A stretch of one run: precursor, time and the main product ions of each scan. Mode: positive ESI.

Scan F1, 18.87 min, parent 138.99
BEGIN PEAKS
• [121.01]=100
• [96.94]=46
• [138.89]=26
• [110.97]=20
• [97.84]=12
• [94.90]=11
• [92.91]=9
• [96.15]=7
• [80.86]=6
• [82.77]=5
• [110.27]=3
• [68.90]=3
• [118.19]=2
• [66.99]=2
• [56.85]=2
• [78.80]=1
• [99.01]=1
END PEAKS

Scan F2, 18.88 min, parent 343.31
BEGIN PEAKS
• [282.24]=100
• [287.21]=45
• [242.15]=38
• [325.28]=24
• [243.97]=21
• [240.21]=16
• [160.02]=10
• [224.21]=9
• [270.10]=8
• [187.96]=8
• [226.28]=7
• [216.16]=7
• [269.16]=6
• [315.17]=6
• [214.12]=5
• [268.29]=5
• [296.95]=4
• [186.10]=4
• [307.11]=4
• [322.85]=4
• [144.95]=3
• [271.46]=3
• [283.20]=3
• [223.40]=3
• [313.21]=3
• [272.33]=3
• [130.79]=3
• [225.24]=3
END PEAKS

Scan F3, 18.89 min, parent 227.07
BEGIN PEAKS
• [168.95]=100
• [209.05]=47
• [181.06]=23
• [171.03]=17
• [163.10]=15
• [122.86]=14
• [191.01]=13
• [185.00]=11
• [227.21]=9
• [166.93]=8
• [199.12]=7
• [124.97]=6
• [135.04]=5
• [154.95]=5
• [108.77]=4
• [120.86]=4
• [173.06]=4
• [198.15]=3
• [94.92]=3
• [209.88]=2
• [152.87]=2
• [96.96]=2
• [145.21]=2
• [212.15]=2
• [106.78]=2
• [119.17]=2
• [131.14]=2
• [180.35]=2
END PEAKS

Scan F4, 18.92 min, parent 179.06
BEGIN PEAKS
• [136.92]=100
• [161.03]=46
• [151.05]=13
• [120.97]=12
• [137.84]=11
• [122.95]=9
• [179.07]=8
• [133.04]=7
• [108.95]=5
• [94.91]=4
• [118.99]=4
• [105.03]=4
• [93.82]=4
• [135.02]=3
• [106.89]=2
• [82.84]=2
• [150.10]=2
• [164.00]=1
• [122.33]=1
• [146.99]=1
• [134.03]=1
END PEAKS

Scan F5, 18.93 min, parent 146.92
BEGIN PEAKS
• [118.81]=100
• [105.80]=97
• [104.87]=65
• [128.91]=39
• [146.88]=24
• [90.92]=16
• [126.25]=7
• [117.17]=5
• [130.11]=4
• [132.23]=4
• [68.89]=4
• [80.85]=3
• [127.92]=3
• [131.09]=2
• [78.89]=2
• [134.90]=2
• [100.68]=1
• [54.90]=1
• [52.97]=1
• [94.97]=1
END PEAKS

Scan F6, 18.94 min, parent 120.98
BEGIN PEAKS
• [92.87]=100
• [120.99]=43
• [104.84]=40
• [78.86]=16
END PEAKS

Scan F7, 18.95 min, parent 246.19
BEGIN PEAKS
• [173.04]=100
• [147.01]=84
• [144.97]=76
• [140.02]=47
• [90.87]=42
• [228.15]=33
• [116.93]=30
• [118.95]=30
• [114.83]=30
• [127.97]=26
• [209.77]=22
• [104.87]=21
• [130.95]=20
• [128.92]=18
• [190.06]=17
• [172.00]=13
• [218.15]=10
• [73.88]=10
• [126.93]=10
• [132.99]=8
• [162.03]=8
• [107.03]=6
• [174.79]=6
• [168.11]=6
• [102.83]=6
• [202.25]=6
• [157.94]=6
• [132.01]=6
END PEAKS

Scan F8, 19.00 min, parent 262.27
BEGIN PEAKS
• [244.09]=100
• [189.04]=50
• [144.98]=36
• [161.03]=28
• [206.13]=27
• [116.94]=14
• [146.95]=14
• [163.11]=13
• [133.02]=12
• [143.04]=12
• [234.15]=10
• [118.91]=10
• [220.92]=8
• [262.15]=8
• [170.97]=8
• [134.97]=8
• [188.02]=7
• [120.90]=7
• [218.08]=6
• [247.21]=6
• [180.16]=6
• [202.08]=6
• [106.92]=6
• [194.20]=5
• [104.99]=5
• [144.12]=5
• [220.00]=5
• [245.01]=4
END PEAKS

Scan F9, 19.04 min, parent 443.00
BEGIN PEAKS
• [424.35]=100
• [369.21]=98
• [425.24]=73
• [341.27]=40
• [370.19]=36
• [297.13]=33
• [323.12]=28
• [313.11]=27
• [407.35]=26
• [237.02]=26
• [371.18]=24
• [413.93]=23
• [254.97]=22
• [295.06]=21
• [384.98]=20
• [281.49]=20
• [368.13]=20
• [383.37]=18
• [336.21]=16
• [401.54]=16
• [299.14]=16
• [372.41]=15
• [278.84]=15
• [326.21]=15
• [223.25]=14
• [343.22]=13
• [382.37]=12
• [185.05]=11
END PEAKS

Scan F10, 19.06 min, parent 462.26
BEGIN PEAKS
• [371.07]=100
• [444.31]=54
• [343.19]=53
• [271.21]=40
• [392.17]=34
• [389.23]=33
• [255.08]=31
• [299.19]=30
• [327.16]=29
• [238.97]=29
• [259.14]=28
• [315.15]=26
• [279.15]=26
• [301.14]=22
• [297.17]=21
• [273.14]=20
• [434.41]=19
• [257.15]=19
• [285.11]=19
• [281.18]=18
• [277.20]=18
• [361.18]=18
• [283.17]=18
• [286.98]=18
• [325.22]=17
• [269.06]=17
• [253.15]=17
• [229.02]=16
END PEAKS

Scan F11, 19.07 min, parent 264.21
BEGIN PEAKS
• [190.96]=100
• [132.96]=40
• [148.88]=32
• [144.99]=24
• [173.07]=22
• [246.11]=19
• [104.90]=16
• [130.94]=16
• [222.15]=10
• [147.03]=10
• [119.01]=9
• [163.05]=7
• [120.90]=6
• [106.93]=5
• [232.10]=5
• [108.99]=4
• [264.20]=3
• [90.81]=3
• [134.92]=3
• [206.22]=3
• [96.81]=2
• [223.09]=2
• [236.05]=2
• [154.98]=2
• [78.92]=2
• [208.16]=2
• [176.63]=2
• [189.60]=1
END PEAKS

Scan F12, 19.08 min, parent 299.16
BEGIN PEAKS
• [268.28]=100
• [281.03]=91
• [282.22]=44
• [254.19]=35
• [253.21]=31
• [238.06]=30
• [98.98]=22
• [240.88]=22
• [270.96]=20
• [239.16]=20
• [257.16]=19
• [256.32]=18
• [263.04]=17
• [283.21]=16
• [122.79]=16
• [211.15]=13
• [258.02]=12
• [235.17]=10
• [243.04]=10
• [265.27]=9
• [213.18]=9
• [154.07]=8
• [173.05]=8
• [171.14]=8
• [99.79]=8
• [183.03]=7
• [216.25]=7
• [221.01]=7
END PEAKS

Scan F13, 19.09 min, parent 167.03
BEGIN PEAKS
• [148.94]=100
• [138.93]=50
• [124.89]=47
• [123.00]=46
• [120.99]=36
• [108.94]=34
• [106.99]=28
• [152.01]=16
• [110.95]=15
• [94.85]=14
• [125.96]=12
• [56.88]=7
• [67.93]=6
• [166.99]=5
• [122.26]=4
• [96.89]=4
• [99.80]=3
• [92.84]=3
• [145.98]=3
• [66.89]=2
• [131.21]=2
• [65.75]=2
• [80.98]=2
• [157.57]=2
• [70.94]=2
• [83.01]=2
• [136.90]=2
• [84.91]=1
END PEAKS

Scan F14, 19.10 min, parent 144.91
BEGIN PEAKS
• [103.70]=100
• [116.89]=63
• [144.98]=27
• [104.94]=6
• [126.98]=5
• [114.91]=4
• [129.99]=4
• [90.97]=4
• [128.98]=3
• [84.77]=2
END PEAKS

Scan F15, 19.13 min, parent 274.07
BEGIN PEAKS
• [256.08]=100
• [244.04]=37
• [196.11]=32
• [142.99]=31
• [127.95]=30
• [197.02]=25
• [146.94]=17
• [130.96]=17
• [158.93]=13
• [161.08]=12
• [104.95]=12
• [187.06]=11
• [132.97]=11
• [185.96]=11
• [128.97]=10
• [218.04]=9
• [144.92]=9
• [117.01]=8
• [118.99]=8
• [90.91]=7
• [114.94]=7
• [140.87]=6
• [204.05]=5
• [163.06]=5
• [158.11]=5
• [171.01]=5
• [220.15]=5
• [246.17]=4
END PEAKS

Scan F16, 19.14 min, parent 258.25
BEGIN PEAKS
• [175.97]=100
• [202.03]=78
• [240.13]=72
• [156.99]=44
• [144.95]=38
• [116.92]=32
• [159.04]=29
• [130.93]=28
• [185.07]=25
• [128.72]=23
• [230.12]=23
• [142.95]=22
• [188.13]=20
• [217.07]=14
• [90.86]=14
• [159.98]=13
• [187.11]=11
• [184.01]=11
• [258.33]=11
• [174.07]=11
• [145.94]=10
• [129.85]=10
• [171.00]=10
• [160.88]=9
• [142.29]=9
• [199.99]=8
• [216.17]=8
• [173.09]=7
END PEAKS

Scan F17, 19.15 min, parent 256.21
BEGIN PEAKS
• [142.87]=100
• [127.89]=68
• [186.17]=24
• [168.95]=23
• [140.99]=19
• [200.03]=16
• [228.08]=14
• [114.95]=12
• [171.03]=11
• [128.94]=11
• [157.97]=11
• [238.10]=11
• [142.17]=9
• [185.49]=8
• [126.93]=8
• [157.04]=7
• [154.98]=7
• [136.99]=6
• [168.15]=5
• [199.18]=5
• [198.16]=4
• [171.95]=4
• [227.40]=4
• [145.19]=4
• [130.91]=4
• [256.13]=4
• [182.97]=3
• [117.03]=3
END PEAKS

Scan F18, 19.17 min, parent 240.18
BEGIN PEAKS
• [108.96]=100
• [183.16]=93
• [240.12]=75
• [94.90]=67
• [222.07]=37
• [182.23]=27
• [80.94]=24
• [211.72]=17
• [82.92]=14
• [122.94]=13
• [96.92]=11
• [212.45]=10
• [204.07]=9
• [165.02]=9
• [84.96]=9
• [223.20]=8
• [169.05]=8
• [199.01]=6
• [155.84]=6
• [166.11]=5
• [231.01]=4
• [196.13]=4
• [225.09]=4
• [224.28]=4
• [194.02]=4
• [185.91]=4
• [178.07]=3
• [122.28]=3
END PEAKS

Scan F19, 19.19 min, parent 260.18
BEGIN PEAKS
• [242.07]=100
• [145.02]=24
• [185.95]=23
• [187.10]=22
• [159.08]=21
• [147.04]=16
• [130.99]=16
• [232.11]=15
• [161.09]=14
• [118.93]=13
• [200.01]=13
• [104.91]=11
• [203.95]=11
• [190.06]=10
• [173.05]=9
• [90.84]=7
• [158.39]=6
• [116.96]=6
• [174.08]=6
• [202.03]=6
• [214.08]=5
• [172.10]=5
• [142.93]=5
• [198.95]=5
• [171.34]=5
• [243.19]=5
• [227.97]=4
• [87.96]=4
END PEAKS

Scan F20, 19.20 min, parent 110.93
BEGIN PEAKS
• [90.36]=100
• [68.86]=37
• [82.85]=30
• [110.94]=27
• [92.86]=22
• [99.36]=6
• [54.81]=4
• [98.39]=2
• [95.89]=2
• [80.99]=2
• [66.87]=1
END PEAKS

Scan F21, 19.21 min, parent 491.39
BEGIN PEAKS
• [418.26]=100
• [345.11]=99
• [473.28]=68
• [417.41]=66
• [435.30]=58
• [317.07]=51
• [291.15]=50
• [273.11]=50
• [289.16]=41
• [390.35]=40
• [301.15]=40
• [344.29]=33
• [245.10]=33
• [263.16]=32
• [362.27]=32
• [400.26]=31
• [319.26]=30
• [372.31]=30
• [277.12]=29
• [299.23]=29
• [271.14]=29
• [327.23]=27
• [303.15]=26
• [246.94]=21
• [275.22]=21
• [316.34]=20
• [374.38]=17
• [447.38]=16
END PEAKS

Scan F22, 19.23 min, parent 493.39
BEGIN PEAKS
• [475.30]=100
• [273.25]=27
• [374.30]=24
• [300.85]=23
• [420.27]=21
• [283.18]=20
• [347.14]=20
• [433.42]=18
• [435.18]=16
• [259.19]=16
• [419.25]=16
• [457.48]=14
• [245.15]=14
• [261.18]=14
• [402.32]=14
• [233.22]=13
• [447.40]=13
• [257.16]=12
• [346.16]=12
• [255.13]=11
• [285.16]=10
• [275.19]=10
• [329.21]=10
• [277.01]=9
• [465.23]=9
• [392.28]=9
• [303.23]=9
• [418.50]=8
END PEAKS

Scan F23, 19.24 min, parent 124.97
BEGIN PEAKS
• [106.96]=100
• [96.93]=74
• [124.94]=17
• [82.94]=11
• [80.92]=9
• [68.87]=5
• [95.00]=3
• [78.89]=3
• [104.52]=3
• [56.65]=2
• [92.75]=1
END PEAKS

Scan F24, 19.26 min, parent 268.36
BEGIN PEAKS
• [250.09]=100
• [268.18]=13
• [94.97]=12
• [212.24]=9
• [122.88]=9
• [80.95]=7
• [108.87]=7
• [151.03]=7
• [240.03]=6
• [211.21]=6
• [226.96]=6
• [251.01]=6
• [136.92]=5
• [148.99]=4
• [142.14]=4
• [247.31]=3
• [168.77]=3
• [236.23]=3
• [213.84]=3
• [210.08]=3
• [153.89]=3
• [232.13]=2
• [204.20]=2
• [194.04]=2
• [164.81]=2
• [251.97]=2
• [224.89]=2
• [259.15]=2
END PEAKS

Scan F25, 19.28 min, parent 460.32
BEGIN PEAKS
• [442.23]=100
• [359.21]=54
• [341.37]=51
• [387.29]=50
• [269.26]=40
• [343.23]=35
• [345.39]=35
• [271.00]=35
• [299.10]=34
• [432.36]=32
• [293.13]=31
• [233.18]=31
• [240.10]=30
• [254.13]=29
• [297.17]=28
• [219.07]=26
• [255.12]=26
• [279.15]=26
• [256.10]=26
• [267.12]=26
• [369.17]=25
• [317.20]=25
• [249.05]=24
• [316.18]=24
• [301.07]=24
• [277.08]=23
• [243.11]=22
• [289.25]=22
END PEAKS

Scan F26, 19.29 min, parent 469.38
BEGIN PEAKS
• [451.30]=100
• [314.12]=67
• [395.42]=26
• [433.23]=26
• [396.33]=24
• [381.19]=15
• [353.24]=15
• [367.00]=13
• [339.14]=12
• [325.21]=11
• [411.25]=11
• [441.31]=11
• [265.11]=11
• [281.09]=10
• [335.07]=10
• [343.39]=10
• [351.35]=10
• [279.21]=9
• [251.03]=9
• [409.32]=9
• [407.24]=9
• [321.47]=8
• [461.29]=8
• [368.63]=8
• [337.17]=8
• [393.21]=8
• [195.24]=8
• [424.16]=7
END PEAKS

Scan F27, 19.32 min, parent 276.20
BEGIN PEAKS
• [258.22]=100
• [145.00]=91
• [173.06]=79
• [146.96]=40
• [197.13]=37
• [202.07]=32
• [128.97]=20
• [244.12]=19
• [188.14]=18
• [121.02]=18
• [161.03]=16
• [189.06]=15
• [216.22]=15
• [118.98]=14
• [116.90]=12
• [130.94]=10
• [234.19]=10
• [142.98]=10
• [220.12]=9
• [196.09]=9
• [191.09]=8
• [267.19]=8
• [217.08]=7
• [104.95]=7
• [132.95]=7
• [248.26]=7
• [218.07]=6
• [170.96]=6
END PEAKS

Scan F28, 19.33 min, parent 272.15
BEGIN PEAKS
• [216.05]=100
• [173.09]=85
• [204.04]=59
• [206.09]=57
• [199.07]=57
• [149.97]=54
• [254.11]=53
• [244.04]=48
• [240.22]=47
• [170.92]=36
• [144.95]=33
• [187.87]=24
• [180.02]=23
• [116.95]=23
• [142.92]=20
• [130.91]=19
• [255.17]=15
• [156.97]=14
• [127.90]=13
• [155.05]=13
• [198.05]=12
• [170.26]=12
• [226.07]=12
• [128.98]=11
• [152.98]=10
• [104.95]=10
• [241.14]=10
• [202.04]=9
END PEAKS

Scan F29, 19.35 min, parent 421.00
BEGIN PEAKS
• [403.28]=100
• [361.03]=58
• [363.36]=55
• [402.31]=44
• [347.25]=38
• [333.24]=25
• [384.38]=20
• [314.17]=18
• [193.21]=18
• [362.10]=16
• [319.28]=16
• [249.14]=16
• [375.37]=15
• [341.15]=15
• [349.03]=15
• [206.94]=14
• [305.29]=14
• [413.37]=13
• [307.24]=13
• [261.46]=13
• [205.18]=13
• [412.29]=13
• [374.29]=12
• [369.92]=12
• [291.19]=12
• [359.17]=11
• [342.20]=11
• [304.28]=11
END PEAKS

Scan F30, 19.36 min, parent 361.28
BEGIN PEAKS
• [343.21]=100
• [244.17]=46
• [270.05]=41
• [242.15]=32
• [300.24]=22
• [287.19]=20
• [145.03]=19
• [171.01]=13
• [142.97]=12
• [260.09]=11
• [116.84]=11
• [315.27]=10
• [317.04]=9
• [252.17]=8
• [288.27]=7
• [128.13]=7
• [301.11]=7
• [121.08]=7
• [214.01]=7
• [305.00]=7
• [273.13]=6
• [325.15]=6
• [230.38]=6
• [128.99]=6
• [189.08]=6
• [333.19]=5
• [161.10]=5
• [197.01]=5
END PEAKS

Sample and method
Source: Echinacea purpurea
MS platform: LTQ XL
Material: root extract
Study: Analysis of botanicals and botanical supplements by LC-MS/MS-based molecular networking: approaches for annotating plant metabolites and authentication
MassIVE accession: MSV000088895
